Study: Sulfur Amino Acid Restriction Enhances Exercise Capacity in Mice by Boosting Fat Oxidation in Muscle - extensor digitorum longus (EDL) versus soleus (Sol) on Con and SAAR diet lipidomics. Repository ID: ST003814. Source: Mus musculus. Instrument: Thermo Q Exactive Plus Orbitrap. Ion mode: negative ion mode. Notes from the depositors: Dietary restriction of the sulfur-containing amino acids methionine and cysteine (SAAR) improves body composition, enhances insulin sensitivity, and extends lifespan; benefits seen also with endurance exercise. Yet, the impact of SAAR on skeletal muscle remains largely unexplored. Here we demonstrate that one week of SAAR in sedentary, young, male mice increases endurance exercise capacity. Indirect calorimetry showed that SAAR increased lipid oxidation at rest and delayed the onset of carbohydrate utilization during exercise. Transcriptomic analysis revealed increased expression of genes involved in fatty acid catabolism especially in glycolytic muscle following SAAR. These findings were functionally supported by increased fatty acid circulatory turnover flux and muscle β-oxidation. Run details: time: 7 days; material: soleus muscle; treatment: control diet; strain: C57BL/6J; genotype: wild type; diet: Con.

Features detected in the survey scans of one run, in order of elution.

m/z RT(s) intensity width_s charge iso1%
979.845 575 1.7e5 8 - -
625.505 575 1.5e5 7 - -
717.436 575 1.5e5 7 - -
787.465 575 1.4e5 13 - -
279.163 575 1.3e5 18 - -
528.218 575 1.1e5 10 - -
463.283 577 6.4e5 15 1 27
539.432 577 4.0e5 17 1 46
341.197 577 3.0e5 8 - -
868.498 577 2.5e5 22 - -
479.283 577 2.3e5 6 - -
431.329 577 2.3e5 6 - -
542.407 577 2.1e5 15 - -
475.082 577 1.9e5 10 - -
481.243 577 1.9e5 10 - -
273.135 577 1.5e5 13 - -
245.103 577 1.5e5 27 - -
609.474 577 1.3e5 29 - -
474.040 577 1.3e5 10 - -
201.113 577 1.1e5 18 - -
978.565 577 1.1e5 18 - -
353.306 578 3.7e5 13 - -
957.596 578 2.9e5 7 1 79
826.488 578 1.9e5 37 1 53
585.364 578 1.6e5 6 - -
475.164 578 1.3e5 10 - -
853.507 578 1.3e5 29 - -
571.328 578 1.2e5 13 - -
970.564 578 1.2e5 15 - -
281.176 578 1.1e5 11 - -
239.202 580 9.0e5 15 1 19
738.291 580 5.1e5 7 1 38
647.408 580 3.3e5 7 - -
717.410 580 3.2e5 6 - -
870.513 580 2.4e5 83 - -
887.512 580 1.7e5 18 - -
769.454 580 1.4e5 13 - -
904.556 580 1.3e5 20 - -
831.490 580 1.3e5 8 - -
277.145 580 1.1e5 8 - -
